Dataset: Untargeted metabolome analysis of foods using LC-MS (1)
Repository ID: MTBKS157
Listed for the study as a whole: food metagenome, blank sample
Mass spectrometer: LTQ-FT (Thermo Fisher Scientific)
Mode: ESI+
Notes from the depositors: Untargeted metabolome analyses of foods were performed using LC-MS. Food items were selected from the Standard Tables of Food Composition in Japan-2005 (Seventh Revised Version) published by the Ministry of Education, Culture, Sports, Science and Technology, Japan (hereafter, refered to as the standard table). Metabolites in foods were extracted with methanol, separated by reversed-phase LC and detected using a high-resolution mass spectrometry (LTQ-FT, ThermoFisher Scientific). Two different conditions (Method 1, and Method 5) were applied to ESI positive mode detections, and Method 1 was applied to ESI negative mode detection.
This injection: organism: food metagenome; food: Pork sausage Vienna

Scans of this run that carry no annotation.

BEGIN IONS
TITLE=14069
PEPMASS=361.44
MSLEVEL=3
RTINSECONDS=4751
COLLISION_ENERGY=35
116.8765 27
119.8668 24
130.7606 20
158.9160 17
170.9105 22
185.1892 35
199.0767 16
202.9877 24
269.3296 100
288.0397 19
END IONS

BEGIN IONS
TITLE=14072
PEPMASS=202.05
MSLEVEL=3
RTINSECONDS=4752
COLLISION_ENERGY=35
115.8863 17
128.3249 4
142.9259 20
143.9228 52
145.8731 4
159.8167 27
171.0041 5
172.0474 100
173.0379 4
174.0566 61
END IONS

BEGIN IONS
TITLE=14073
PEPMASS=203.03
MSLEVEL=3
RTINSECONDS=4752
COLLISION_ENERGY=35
143.0229 26
144.0085 11
145.0086 55
159.0758 6
161.0256 8
171.0170 30
171.9751 18
173.0068 100
173.8270 6
174.9810 62
END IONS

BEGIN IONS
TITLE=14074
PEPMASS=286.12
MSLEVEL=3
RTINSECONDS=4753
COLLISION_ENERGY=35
135.1052 6
201.0590 100
END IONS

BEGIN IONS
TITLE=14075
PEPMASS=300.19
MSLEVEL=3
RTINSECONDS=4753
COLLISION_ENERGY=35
98.1247 24
130.9288 16
135.0847 45
148.8602 21
152.3116 17
161.1366 22
178.0538 17
187.0036 17
201.0940 100
229.1616 42
END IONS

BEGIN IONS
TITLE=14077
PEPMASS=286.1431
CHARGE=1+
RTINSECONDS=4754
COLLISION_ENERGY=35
200.9780 100
END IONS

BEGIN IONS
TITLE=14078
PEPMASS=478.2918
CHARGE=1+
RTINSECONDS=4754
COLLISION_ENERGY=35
337.3721 100
460.1956 6
END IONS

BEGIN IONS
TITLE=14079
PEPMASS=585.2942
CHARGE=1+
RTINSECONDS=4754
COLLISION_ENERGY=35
201.0289 6
286.1121 100
300.2516 23
END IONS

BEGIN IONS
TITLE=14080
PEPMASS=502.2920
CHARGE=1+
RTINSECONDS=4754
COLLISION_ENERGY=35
361.2686 17
362.3240 100
485.2058 8
END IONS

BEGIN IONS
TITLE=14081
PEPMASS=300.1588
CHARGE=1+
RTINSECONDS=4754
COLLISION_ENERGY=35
97.9276 24
135.0803 9
148.9952 5
161.0683 23
178.0638 23
186.9317 11
201.0261 100
214.9990 4
229.0868 43
231.1235 4
END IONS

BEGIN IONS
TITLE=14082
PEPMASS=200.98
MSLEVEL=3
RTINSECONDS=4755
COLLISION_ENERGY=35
114.9778 12
143.0400 57
159.0413 15
170.9731 100
173.0317 62
END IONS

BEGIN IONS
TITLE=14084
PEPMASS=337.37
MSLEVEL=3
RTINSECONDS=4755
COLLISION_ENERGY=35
120.9972 33
122.9997 23
132.9805 29
135.0774 34
147.0814 23
149.1542 21
163.1238 26
175.1216 45
245.3277 40
263.1958 100
END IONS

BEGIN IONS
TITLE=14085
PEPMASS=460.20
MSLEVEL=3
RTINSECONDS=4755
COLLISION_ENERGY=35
155.1112 26
179.0873 11
245.2137 21
263.3025 100
279.2696 19
347.2076 8
348.3593 13
374.5859 17
417.2166 93
423.1411 5
END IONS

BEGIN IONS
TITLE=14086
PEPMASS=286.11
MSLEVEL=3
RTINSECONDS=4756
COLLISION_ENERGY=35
134.8628 4
200.9762 100
END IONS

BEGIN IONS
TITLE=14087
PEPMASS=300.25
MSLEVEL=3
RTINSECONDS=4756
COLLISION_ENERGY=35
98.1519 26
160.9329 16
172.8130 17
178.1013 69
187.0303 14
200.9452 100
203.1601 21
229.0817 56
243.4351 16
285.3829 11
END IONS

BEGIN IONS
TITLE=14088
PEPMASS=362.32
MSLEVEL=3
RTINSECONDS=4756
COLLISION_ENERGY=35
128.9034 13
158.0298 14
171.1230 15
175.9583 11
202.2021 9
202.9949 23
204.2184 44
269.3490 18
270.3397 100
288.4314 11
END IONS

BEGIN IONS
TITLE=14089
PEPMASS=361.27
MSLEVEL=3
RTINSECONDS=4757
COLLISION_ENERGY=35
120.8980 20
130.8815 26
159.1342 30
170.9594 32
175.2756 42
185.1218 20
187.0877 20
203.0927 50
213.1649 18
269.3434 100
END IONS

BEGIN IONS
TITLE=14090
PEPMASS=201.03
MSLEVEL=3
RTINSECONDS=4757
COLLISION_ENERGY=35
122.9540 6
135.0604 38
143.0686 24
158.8540 10
171.0439 100
172.9548 56
175.7171 3
END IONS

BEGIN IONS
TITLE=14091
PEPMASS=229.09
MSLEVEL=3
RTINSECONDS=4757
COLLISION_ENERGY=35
134.8523 8
149.0787 10
151.2078 8
160.8847 15
170.9964 10
180.9115 33
187.0350 45
199.0923 29
201.0726 100
210.9057 29
END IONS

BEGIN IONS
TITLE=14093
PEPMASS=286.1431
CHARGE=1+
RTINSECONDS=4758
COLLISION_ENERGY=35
201.0175 100
END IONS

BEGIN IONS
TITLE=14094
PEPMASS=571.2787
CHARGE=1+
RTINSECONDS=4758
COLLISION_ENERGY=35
201.0337 8
286.1534 100
END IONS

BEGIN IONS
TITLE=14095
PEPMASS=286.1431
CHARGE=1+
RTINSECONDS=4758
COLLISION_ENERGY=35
135.0437 5
201.0233 100
202.0379 86
END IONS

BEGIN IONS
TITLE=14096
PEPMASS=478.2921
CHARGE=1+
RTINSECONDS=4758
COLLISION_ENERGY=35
337.3015 100
460.3598 5
END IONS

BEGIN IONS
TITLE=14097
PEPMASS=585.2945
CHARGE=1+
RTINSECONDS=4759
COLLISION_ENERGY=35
201.1028 8
286.1640 100
300.1290 36
566.4167 3
END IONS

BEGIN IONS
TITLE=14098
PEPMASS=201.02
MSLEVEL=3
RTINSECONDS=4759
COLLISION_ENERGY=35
114.9670 9
142.9804 78
159.0724 9
170.9918 100
173.0260 73
END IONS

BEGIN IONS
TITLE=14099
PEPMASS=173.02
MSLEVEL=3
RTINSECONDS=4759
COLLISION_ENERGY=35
72.5005 35
106.2124 10
111.0025 9
127.1253 40
142.9506 100
END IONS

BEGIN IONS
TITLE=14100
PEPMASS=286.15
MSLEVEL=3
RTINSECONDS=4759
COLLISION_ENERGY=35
200.9721 100
END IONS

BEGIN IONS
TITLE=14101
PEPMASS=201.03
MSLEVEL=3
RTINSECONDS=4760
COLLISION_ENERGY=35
110.0847 8
142.9458 30
158.6764 19
170.9727 100
172.9846 64
END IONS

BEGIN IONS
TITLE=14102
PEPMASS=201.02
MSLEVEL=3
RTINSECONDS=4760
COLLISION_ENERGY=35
115.0250 9
142.8886 68
159.1038 8
171.0396 100
173.0146 37
END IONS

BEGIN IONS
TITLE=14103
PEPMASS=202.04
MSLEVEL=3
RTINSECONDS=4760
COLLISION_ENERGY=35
116.0358 15
142.9356 10
144.0135 39
160.0506 14
171.0966 17
171.9879 100
173.4269 12
174.0436 43
END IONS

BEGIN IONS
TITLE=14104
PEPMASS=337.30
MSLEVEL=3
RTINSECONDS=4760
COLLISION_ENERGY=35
120.9721 34
123.0121 28
133.1113 28
135.1989 27
147.0997 26
149.0800 32
161.1425 29
175.1948 46
245.1543 27
263.2327 100
END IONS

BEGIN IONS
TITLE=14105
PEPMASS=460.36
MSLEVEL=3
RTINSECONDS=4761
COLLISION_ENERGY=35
154.7497 32
245.1634 16
263.2279 100
265.0550 14
386.3825 65
417.4632 77
END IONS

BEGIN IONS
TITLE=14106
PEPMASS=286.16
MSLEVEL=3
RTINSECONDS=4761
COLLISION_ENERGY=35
201.0000 100
END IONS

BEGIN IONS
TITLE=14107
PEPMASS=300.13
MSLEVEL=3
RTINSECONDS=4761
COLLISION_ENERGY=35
97.8896 36
131.9521 22
135.1008 6
161.0017 8
178.2422 36
201.1370 100
203.0079 4
229.0030 56
231.2186 4
270.1675 7
END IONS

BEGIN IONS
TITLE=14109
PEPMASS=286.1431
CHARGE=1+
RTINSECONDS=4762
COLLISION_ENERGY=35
201.0132 100
END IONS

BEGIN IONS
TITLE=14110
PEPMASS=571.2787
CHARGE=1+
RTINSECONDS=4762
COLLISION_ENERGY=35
201.0585 8
286.1889 100
END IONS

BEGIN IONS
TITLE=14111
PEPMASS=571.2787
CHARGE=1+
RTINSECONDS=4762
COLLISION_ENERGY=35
200.9947 6
286.1775 100
287.1817 15
END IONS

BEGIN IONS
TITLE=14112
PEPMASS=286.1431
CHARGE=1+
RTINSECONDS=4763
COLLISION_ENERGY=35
135.0369 3
200.9921 100
202.0098 74
END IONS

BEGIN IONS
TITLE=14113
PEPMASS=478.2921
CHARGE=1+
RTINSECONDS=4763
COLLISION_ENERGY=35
337.3177 44
338.3112 100
461.2632 7
END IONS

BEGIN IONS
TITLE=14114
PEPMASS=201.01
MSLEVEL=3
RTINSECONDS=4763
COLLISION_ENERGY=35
114.9743 18
142.4214 5
143.0564 52
159.0442 6
171.0242 100
173.0541 69
END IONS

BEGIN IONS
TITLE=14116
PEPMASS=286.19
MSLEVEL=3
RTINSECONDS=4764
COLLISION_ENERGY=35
200.9922 100
END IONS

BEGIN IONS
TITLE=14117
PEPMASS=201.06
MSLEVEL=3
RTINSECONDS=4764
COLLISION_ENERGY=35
104.4825 14
127.2211 5
143.0557 80
158.7500 8
170.9995 100
173.0384 64
END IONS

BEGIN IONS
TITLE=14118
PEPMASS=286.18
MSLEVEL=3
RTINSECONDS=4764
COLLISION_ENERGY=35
201.0081 100
END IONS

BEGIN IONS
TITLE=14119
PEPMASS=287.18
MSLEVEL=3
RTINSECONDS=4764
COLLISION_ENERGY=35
87.0001 6
126.2254 5
201.2517 100
201.9987 77
END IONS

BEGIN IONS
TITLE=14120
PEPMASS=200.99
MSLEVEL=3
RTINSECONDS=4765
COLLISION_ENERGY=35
115.0314 25
142.9351 57
159.0865 18
171.0859 100
173.0727 63
END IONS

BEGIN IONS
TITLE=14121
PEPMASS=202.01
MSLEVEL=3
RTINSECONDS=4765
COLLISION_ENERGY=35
115.3482 5
115.9849 18
142.9661 4
144.0312 59
159.0072 4
160.1361 7
171.0084 8
171.9615 100
173.1415 13
173.9393 50
END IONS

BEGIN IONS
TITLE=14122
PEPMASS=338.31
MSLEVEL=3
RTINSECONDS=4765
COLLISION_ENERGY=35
134.1092 47
135.9857 30
150.1118 42
161.1326 32
176.1607 32
190.0208 47
245.5485 39
246.2601 74
263.3800 28
264.3233 100
END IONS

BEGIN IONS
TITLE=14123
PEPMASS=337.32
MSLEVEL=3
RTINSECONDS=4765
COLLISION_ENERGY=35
107.0052 17
121.0058 34
132.9468 24
147.0617 36
149.0926 22
175.2194 33
179.2201 21
203.2421 22
245.2815 46
263.3015 100
END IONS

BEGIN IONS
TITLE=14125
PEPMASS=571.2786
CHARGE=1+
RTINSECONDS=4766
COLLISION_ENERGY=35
201.0902 8
286.1428 100
END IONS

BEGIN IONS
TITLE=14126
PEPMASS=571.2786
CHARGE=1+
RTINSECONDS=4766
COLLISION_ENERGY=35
201.0287 7
286.1241 100
287.2246 8
END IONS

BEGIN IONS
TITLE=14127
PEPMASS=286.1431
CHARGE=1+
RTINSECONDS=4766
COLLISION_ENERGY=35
201.0531 100
202.0412 57
END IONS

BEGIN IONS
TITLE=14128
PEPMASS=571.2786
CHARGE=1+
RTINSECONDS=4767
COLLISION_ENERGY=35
200.9930 8
202.0312 9
203.0157 3
286.1537 62
287.1703 100
288.2136 67
END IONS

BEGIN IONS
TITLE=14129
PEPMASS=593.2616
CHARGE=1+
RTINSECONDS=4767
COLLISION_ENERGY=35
308.2121 100
END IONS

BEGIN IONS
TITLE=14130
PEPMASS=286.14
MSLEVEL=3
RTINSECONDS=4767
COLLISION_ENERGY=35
200.9779 100
END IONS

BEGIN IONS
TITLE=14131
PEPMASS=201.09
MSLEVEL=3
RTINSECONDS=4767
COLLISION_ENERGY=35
115.0237 10
142.9693 87
159.0372 35
171.0234 100
172.9817 71
END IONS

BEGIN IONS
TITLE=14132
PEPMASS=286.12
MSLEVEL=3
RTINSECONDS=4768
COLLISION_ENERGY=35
201.0400 100
END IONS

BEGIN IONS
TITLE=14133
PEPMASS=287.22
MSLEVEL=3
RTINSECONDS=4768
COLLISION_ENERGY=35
171.4387 6
173.8005 4
201.0276 59
202.1220 100
END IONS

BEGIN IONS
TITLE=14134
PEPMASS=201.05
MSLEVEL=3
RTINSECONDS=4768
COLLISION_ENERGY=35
114.8816 19
142.9061 61
159.0245 22
171.0471 100
173.0264 57
END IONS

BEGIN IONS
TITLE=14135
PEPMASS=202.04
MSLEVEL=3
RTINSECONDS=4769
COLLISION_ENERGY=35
114.9224 4
116.0074 7
143.0137 7
144.0508 48
148.8968 3
159.0080 5
160.0717 8
171.8828 100
173.5069 25
174.1358 47
END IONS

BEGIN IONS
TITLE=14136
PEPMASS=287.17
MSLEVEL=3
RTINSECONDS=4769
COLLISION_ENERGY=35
135.0913 5
201.0770 48
202.0208 100
END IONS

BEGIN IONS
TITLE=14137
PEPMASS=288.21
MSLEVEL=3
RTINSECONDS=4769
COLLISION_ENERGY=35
201.3347 32
202.0935 72
203.1440 100
217.4704 3
END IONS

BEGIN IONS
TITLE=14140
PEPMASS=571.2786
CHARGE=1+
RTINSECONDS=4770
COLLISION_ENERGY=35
201.0720 6
286.1556 100
287.2660 4
END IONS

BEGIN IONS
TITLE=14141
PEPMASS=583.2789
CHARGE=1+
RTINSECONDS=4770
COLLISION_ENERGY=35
201.0589 4
227.1179 6
286.2437 34
298.2181 100
343.1942 4
565.3776 8
568.3805 10
END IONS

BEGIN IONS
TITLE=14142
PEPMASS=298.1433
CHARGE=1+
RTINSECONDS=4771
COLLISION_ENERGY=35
97.9827 13
150.0878 9
227.0291 100
END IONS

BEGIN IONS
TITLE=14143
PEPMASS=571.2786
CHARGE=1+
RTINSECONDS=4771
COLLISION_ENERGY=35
201.0313 4
202.0797 7
203.1075 3
262.0535 3
286.1891 89
287.1771 100
288.1683 68
409.2589 3
488.2333 4
554.7787 3
END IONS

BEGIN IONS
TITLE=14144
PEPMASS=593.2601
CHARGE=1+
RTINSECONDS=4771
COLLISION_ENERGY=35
308.1714 100
END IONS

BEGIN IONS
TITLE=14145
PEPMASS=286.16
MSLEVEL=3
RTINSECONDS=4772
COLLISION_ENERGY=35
200.9983 100
END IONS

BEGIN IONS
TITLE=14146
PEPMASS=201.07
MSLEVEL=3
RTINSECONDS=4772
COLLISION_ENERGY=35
114.9908 25
142.9489 90
159.0250 8
170.9070 100
172.9348 30
END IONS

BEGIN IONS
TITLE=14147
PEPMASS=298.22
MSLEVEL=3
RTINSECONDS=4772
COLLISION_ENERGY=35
97.9787 26
150.0873 32
227.0744 100
END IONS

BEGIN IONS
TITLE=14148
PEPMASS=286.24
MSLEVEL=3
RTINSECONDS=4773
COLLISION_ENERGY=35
201.0884 100
END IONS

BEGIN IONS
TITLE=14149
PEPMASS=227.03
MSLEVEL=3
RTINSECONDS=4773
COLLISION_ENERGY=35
168.9608 42
197.0207 75
198.9983 100
208.9972 8
END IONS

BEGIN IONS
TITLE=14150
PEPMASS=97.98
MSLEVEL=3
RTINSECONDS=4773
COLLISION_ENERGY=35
54.8090 54
55.5047 10
68.7673 100
69.8890 50
80.0449 13
81.8451 31
END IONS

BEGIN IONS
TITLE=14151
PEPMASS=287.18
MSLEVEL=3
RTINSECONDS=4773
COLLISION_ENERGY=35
134.9728 9
186.3091 3
201.1957 43
202.0644 100
203.0711 4
204.1205 3
END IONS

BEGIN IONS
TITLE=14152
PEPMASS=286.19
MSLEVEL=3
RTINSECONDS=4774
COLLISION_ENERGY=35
134.9832 9
135.9918 4
172.9024 3
201.0596 100
201.9539 5
END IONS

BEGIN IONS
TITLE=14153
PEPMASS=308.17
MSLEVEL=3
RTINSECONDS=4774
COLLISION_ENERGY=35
192.8679 100
END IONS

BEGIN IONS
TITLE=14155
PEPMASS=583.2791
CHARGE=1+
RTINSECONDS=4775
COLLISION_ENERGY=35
201.0061 4
226.9585 5
286.1222 34
298.2363 100
565.2849 4
568.4335 4
END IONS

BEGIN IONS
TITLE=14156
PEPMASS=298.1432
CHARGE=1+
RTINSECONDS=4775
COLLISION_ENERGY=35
97.9881 10
150.0032 10
227.0494 100
END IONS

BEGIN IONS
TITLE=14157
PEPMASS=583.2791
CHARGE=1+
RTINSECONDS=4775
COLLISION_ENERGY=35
286.2429 28
287.2164 6
298.2943 100
299.1797 18
343.2141 8
402.2210 8
565.3842 29
566.3735 25
568.3295 19
569.2960 7
END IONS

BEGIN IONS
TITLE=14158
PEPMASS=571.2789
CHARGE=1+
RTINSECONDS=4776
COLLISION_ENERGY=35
200.9891 7
201.9888 9
286.1911 100
287.1995 98
288.2160 46
460.0375 5
488.3333 6
END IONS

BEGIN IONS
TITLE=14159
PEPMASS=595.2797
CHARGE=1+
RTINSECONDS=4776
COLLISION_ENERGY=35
227.0193 12
298.1678 100
308.1653 36
309.1479 39
310.1313 6
567.3869 20
577.2809 4
END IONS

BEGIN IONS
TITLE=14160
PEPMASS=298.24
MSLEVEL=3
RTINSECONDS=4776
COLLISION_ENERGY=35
97.9261 28
150.0314 17
227.1420 100
END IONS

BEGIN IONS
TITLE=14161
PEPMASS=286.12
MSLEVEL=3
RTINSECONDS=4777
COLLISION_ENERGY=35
201.0949 100
END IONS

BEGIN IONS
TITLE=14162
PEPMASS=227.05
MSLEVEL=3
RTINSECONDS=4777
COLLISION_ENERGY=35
141.0903 4
169.0514 24
196.9996 56
199.1023 100
209.1464 5
END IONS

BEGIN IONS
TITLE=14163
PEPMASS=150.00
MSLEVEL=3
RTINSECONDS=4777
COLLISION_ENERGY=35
122.0629 100
END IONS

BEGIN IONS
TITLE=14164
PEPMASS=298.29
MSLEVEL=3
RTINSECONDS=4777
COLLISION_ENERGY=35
97.9986 14
149.1098 8
150.1662 14
227.0383 100
END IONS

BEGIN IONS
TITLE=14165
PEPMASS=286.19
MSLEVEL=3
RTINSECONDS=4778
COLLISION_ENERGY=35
201.0048 100
END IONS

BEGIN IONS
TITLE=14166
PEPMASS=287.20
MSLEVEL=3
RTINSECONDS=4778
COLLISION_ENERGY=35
112.8161 4
173.9796 3
201.1398 47
202.1111 100
245.1093 3
255.7422 3
END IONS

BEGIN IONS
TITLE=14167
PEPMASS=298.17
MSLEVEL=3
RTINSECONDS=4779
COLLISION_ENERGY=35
97.9247 14
150.0863 11
227.0537 100
END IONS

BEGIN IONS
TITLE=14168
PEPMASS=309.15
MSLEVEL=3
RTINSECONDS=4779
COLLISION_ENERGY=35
122.9663 100
281.3107 98
END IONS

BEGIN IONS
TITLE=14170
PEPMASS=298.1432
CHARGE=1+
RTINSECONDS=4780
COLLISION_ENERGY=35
97.9658 8
150.0204 7
227.0307 100
END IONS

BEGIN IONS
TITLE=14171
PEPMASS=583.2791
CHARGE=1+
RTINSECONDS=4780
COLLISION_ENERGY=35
227.0795 7
286.1842 34
298.1357 100
565.3334 4
END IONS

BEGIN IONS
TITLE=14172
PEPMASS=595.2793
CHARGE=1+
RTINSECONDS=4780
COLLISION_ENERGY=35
227.1104 13
298.2205 100
308.2714 13
309.2188 14
310.3268 3
567.5335 6
END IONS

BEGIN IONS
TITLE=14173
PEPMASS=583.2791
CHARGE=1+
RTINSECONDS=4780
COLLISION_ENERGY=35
227.1000 9
286.2191 29
298.2058 100
299.2996 15
343.2989 10
402.3756 7
565.3436 28
566.3890 19
568.4559 33
569.2721 7
END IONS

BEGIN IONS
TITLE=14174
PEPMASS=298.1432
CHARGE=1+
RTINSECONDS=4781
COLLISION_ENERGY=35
97.9879 9
149.9907 9
227.0447 100
228.0756 61
END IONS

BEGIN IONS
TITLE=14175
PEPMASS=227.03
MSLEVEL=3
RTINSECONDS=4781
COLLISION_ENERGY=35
169.0171 30
197.0903 67
198.9931 100
209.1346 8
END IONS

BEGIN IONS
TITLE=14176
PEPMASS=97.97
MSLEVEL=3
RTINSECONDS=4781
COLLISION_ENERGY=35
55.0389 100
END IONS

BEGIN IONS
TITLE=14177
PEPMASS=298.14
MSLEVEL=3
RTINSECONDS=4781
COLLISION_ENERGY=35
97.9220 20
150.0982 19
227.0358 100
END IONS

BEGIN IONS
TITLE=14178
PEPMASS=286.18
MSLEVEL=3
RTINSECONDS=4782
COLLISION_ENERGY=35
173.0183 3
201.0069 100
215.0952 3
END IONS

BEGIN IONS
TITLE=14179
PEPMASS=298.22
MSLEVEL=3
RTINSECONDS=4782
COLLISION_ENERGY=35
97.9876 17
150.0063 9
227.1029 100
END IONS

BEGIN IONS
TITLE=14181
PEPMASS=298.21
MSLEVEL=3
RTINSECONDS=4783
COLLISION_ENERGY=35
97.9840 33
150.0991 16
227.0686 100
270.2861 4
END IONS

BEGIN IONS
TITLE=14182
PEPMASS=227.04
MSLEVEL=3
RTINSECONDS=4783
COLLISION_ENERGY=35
168.9428 23
197.0043 58
199.0909 100
209.0949 5
END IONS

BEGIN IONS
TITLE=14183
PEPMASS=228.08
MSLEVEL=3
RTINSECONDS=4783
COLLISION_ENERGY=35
169.1056 5
170.0425 25
197.2657 7
198.0807 54
199.0404 11
200.0436 100
210.0317 7
END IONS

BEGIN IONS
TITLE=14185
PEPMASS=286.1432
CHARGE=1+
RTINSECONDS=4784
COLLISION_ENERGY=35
201.0274 100
END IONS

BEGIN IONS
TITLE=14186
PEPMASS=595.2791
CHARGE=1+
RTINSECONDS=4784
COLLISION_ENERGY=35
227.0431 11
298.2122 100
567.3313 6
END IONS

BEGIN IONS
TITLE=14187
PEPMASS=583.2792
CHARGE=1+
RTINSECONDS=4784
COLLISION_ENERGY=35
227.0387 8
286.1911 42
298.0908 100
299.2498 12
343.1924 13
402.3756 8
565.3519 36
566.3954 27
568.3174 24
569.3880 11
END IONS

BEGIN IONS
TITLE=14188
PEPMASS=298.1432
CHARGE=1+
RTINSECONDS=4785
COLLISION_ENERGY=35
97.9218 8
150.0365 6
227.0591 100
228.0664 39
END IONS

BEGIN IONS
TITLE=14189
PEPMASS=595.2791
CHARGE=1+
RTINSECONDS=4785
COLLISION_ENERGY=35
227.0151 12
298.1888 100
299.1582 42
309.3398 5
310.1032 4
403.3965 4
551.1094 4
567.4285 12
568.3873 5
577.4898 4
END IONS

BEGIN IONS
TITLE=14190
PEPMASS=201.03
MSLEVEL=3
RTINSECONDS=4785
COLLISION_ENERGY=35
115.0110 15
142.9469 60
159.0782 9
171.0819 100
172.9094 68
END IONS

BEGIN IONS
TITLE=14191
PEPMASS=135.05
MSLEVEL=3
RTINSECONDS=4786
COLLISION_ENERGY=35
116.1225 100
END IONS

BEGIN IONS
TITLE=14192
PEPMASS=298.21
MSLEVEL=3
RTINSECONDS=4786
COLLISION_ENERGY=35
98.0407 8
150.0932 7
227.0274 100
END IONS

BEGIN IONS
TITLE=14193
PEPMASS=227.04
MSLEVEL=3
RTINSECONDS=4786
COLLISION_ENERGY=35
141.2286 7
169.0373 53
171.0824 3
197.1230 42
199.0635 100
209.1468 7
END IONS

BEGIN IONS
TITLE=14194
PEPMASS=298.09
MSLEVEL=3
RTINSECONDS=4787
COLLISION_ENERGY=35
98.0592 16
150.0374 17
227.0049 100
269.4554 4
END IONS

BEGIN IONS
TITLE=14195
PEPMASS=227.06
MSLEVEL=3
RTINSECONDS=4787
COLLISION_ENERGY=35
169.0321 26
197.0120 55
199.0200 100
208.9642 4
END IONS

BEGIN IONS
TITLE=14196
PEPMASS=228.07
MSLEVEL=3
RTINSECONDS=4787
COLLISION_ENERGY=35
169.1760 6
170.0939 27
197.0387 8
198.0918 82
199.2827 14
200.0986 100
210.0346 12
END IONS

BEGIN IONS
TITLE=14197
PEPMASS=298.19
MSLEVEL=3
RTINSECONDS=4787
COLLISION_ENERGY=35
98.0553 25
150.1326 5
227.0964 100
END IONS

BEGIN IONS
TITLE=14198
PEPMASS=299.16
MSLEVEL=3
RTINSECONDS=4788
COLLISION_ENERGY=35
98.1989 9
99.1003 10
151.1052 5
227.3079 10
228.0593 100
230.4037 12
END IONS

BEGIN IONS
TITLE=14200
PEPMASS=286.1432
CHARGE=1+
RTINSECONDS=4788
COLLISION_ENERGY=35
200.9817 100
END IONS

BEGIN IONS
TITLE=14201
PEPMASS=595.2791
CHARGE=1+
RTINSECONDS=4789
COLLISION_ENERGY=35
227.0377 10
298.2539 100
299.2760 13
402.4213 6
567.3549 37
568.3737 14
569.5828 4
577.4024 7
578.3840 5
580.5776 7
END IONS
